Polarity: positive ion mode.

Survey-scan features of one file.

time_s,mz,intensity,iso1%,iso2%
44,214.919,8.3e1,-,-
44,299.902,1.0e2,-,-
46,526.763,3.0e2,-,-
46,528.764,1.5e2,-,-
46,694.690,1.1e2,-,-
46,610.728,1.1e2,-,-
46,778.650,1.0e2,-,-
46,948.573,8.8e1,-,-
46,190.916,7.7e1,-,-
47,542.733,1.3e3,-,-
47,458.773,1.1e3,-,-
47,626.701,2.6e2,-,-
47,710.665,2.2e2,-,-
47,442.804,2.0e2,-,-
47,546.734,1.8e2,-,-
47,796.621,1.5e2,-,-
47,1382.369,7.0e1,-,-
47,290.846,2.9e3,-,-
47,292.850,9.8e2,-,-
47,544.735,7.3e2,-,-
47,208.887,5.8e2,-,-
47,460.773,5.3e2,7,-
47,632.661,3.7e2,-,-
47,716.623,3.6e2,-,-
47,274.879,1.8e2,-,-
47,802.580,1.7e2,-,-
47,880.586,1.6e2,-,-
47,962.551,1.5e2,-,-
47,970.510,1.4e2,-,-
47,1050.507,9.4e1,-,-
47,1216.429,8.0e1,-,-
47,786.608,7.7e1,-,-
47,1032.527,7.3e1,-,-
48,206.881,1.8e3,-,-
48,122.923,1.1e3,-,-
48,124.925,2.2e2,-,-
48,294.852,1.2e2,-,-
48,784.607,8.6e1,-,-
49,208.976,7.2e2,-,-
49,214.850,1.0e2,-,-
49,185.035,7.6e2,-,-
49,171.019,2.4e2,-,-
49,105.113,9.2e1,-,-
50,184.075,1.5e2,-,-
50,305.137,7.5e1,-,-
50,147.077,4.2e2,-,-
51,130.047,5.1e2,-,-
51,186.021,9.9e1,-,-
51,104.072,1.5e2,-,-
51,102.056,1.3e2,-,-
51,258.114,7.3e1,-,-
52,215.019,7.9e1,-,-
53,219.027,2.0e2,-,-
53,455.119,5.6e2,-,-
54,138.056,2.3e2,-,-
54,457.119,1.0e2,-,-
55,263.018,6.1e2,12,12
55,427.100,1.3e2,-,-
55,111.044,7.8e1,-,-
55,129.056,6.8e1,-,-
56,543.135,1.2e3,-,-
56,325.113,8.5e2,-,-
56,383.084,5.4e2,-,-
56,335.068,4.3e2,-,-
56,127.039,4.1e2,-,-
56,705.192,3.3e2,-,-
56,163.061,1.6e2,-,-
56,123.057,1.4e2,-,-
56,361.140,1.4e2,-,-
56,261.043,7.3e1,-,-
57,343.128,4.0e2,18,-
57,276.122,3.5e2,-,-
57,145.051,2.7e2,-,-
57,289.095,1.6e2,-,-
57,109.030,8.3e1,-,-
57,348.073,8.0e2,-,-
57,277.111,1.2e2,-,-
57,489.196,9.9e1,-,-
57,712.205,9.7e1,47,-
57,724.200,8.4e1,-,-
57,885.256,6.5e1,-,-
58,381.066,3.0e3,-,-
58,382.084,7.1e2,-,-
58,723.202,3.4e2,31,20
58,365.110,2.7e2,15,-
58,738.160,1.8e2,51,19
58,1065.320,1.8e2,36,-
58,1407.441,8.8e1,-,-
58,576.105,8.7e1,-,-
58,541.146,7.7e1,53,-
58,558.087,6.8e1,-,-
59,396.040,9.9e1,-,-
60,517.013,7.4e1,-,-
61,460.211,1.3e2,-,-
61,118.087,1.1e2,9,-
70,276.124,6.6e1,-,-
70,276.120,7.2e1,-,-
77,460.212,6.6e1,-,-
77,118.087,1.7e2,-,-
78,484.122,2.2e2,-,-
